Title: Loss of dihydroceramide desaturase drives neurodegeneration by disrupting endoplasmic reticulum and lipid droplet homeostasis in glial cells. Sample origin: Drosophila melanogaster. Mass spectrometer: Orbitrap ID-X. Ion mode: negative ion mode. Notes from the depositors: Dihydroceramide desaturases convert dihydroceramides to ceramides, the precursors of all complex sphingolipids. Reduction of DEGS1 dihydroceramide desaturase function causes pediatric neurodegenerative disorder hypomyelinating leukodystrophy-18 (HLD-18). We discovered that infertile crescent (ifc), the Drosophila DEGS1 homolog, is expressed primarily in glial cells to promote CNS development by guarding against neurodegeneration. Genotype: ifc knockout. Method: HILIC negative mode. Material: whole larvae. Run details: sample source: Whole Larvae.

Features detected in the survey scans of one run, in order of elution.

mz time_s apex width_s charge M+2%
365.002 373 1.5e4 8 - -
291.131 373 1.5e4 2 - -
731.157 373 1.4e4 4 - -
130.087 373 1.1e5 7 - -
91.030 373 5.8e4 11 - -
83.025 373 4.4e4 7 - -
98.025 373 3.7e4 34 - -
357.104 373 2.0e4 8 - -
557.231 373 2.0e4 4 - -
229.083 373 1.7e4 7 - -
90.010 374 4.0e4 35 - -
145.064 374 5.2e4 9 - -
85.030 375 6.3e4 3 - -
243.028 375 2.1e4 8 - -
116.072 375 7.2e4 2 - -
141.021 375 6.9e4 4 - -
685.139 375 6.4e4 3 - -
855.241 375 5.3e4 5 1 -
171.011 375 4.6e4 5 - -
515.129 375 3.4e4 6 1 -
401.130 375 2.8e4 7 - -
88.042 375 1.6e4 3 - -
557.233 375 1.6e4 3 - -
829.297 375 1.5e4 3 - -
284.268 375 1.4e4 17 - -
201.071 375 1.3e4 3 - -
319.043 375 1.3e5 7 1 -
130.087 375 1.2e5 11 - -
180.067 375 1.2e5 2 - -
89.024 375 1.1e5 5 - -
377.085 375 6.5e4 2 - -
201.017 375 5.9e4 7 - -
346.055 375 5.8e4 2 - -
384.114 375 4.2e4 6 - -
683.227 375 4.2e4 5 1 -
488.163 375 3.1e4 2 - -
496.179 375 2.9e4 6 - -
490.150 375 2.3e4 5 1 -
194.082 375 1.8e4 2 - -
478.091 375 1.8e4 6 - -
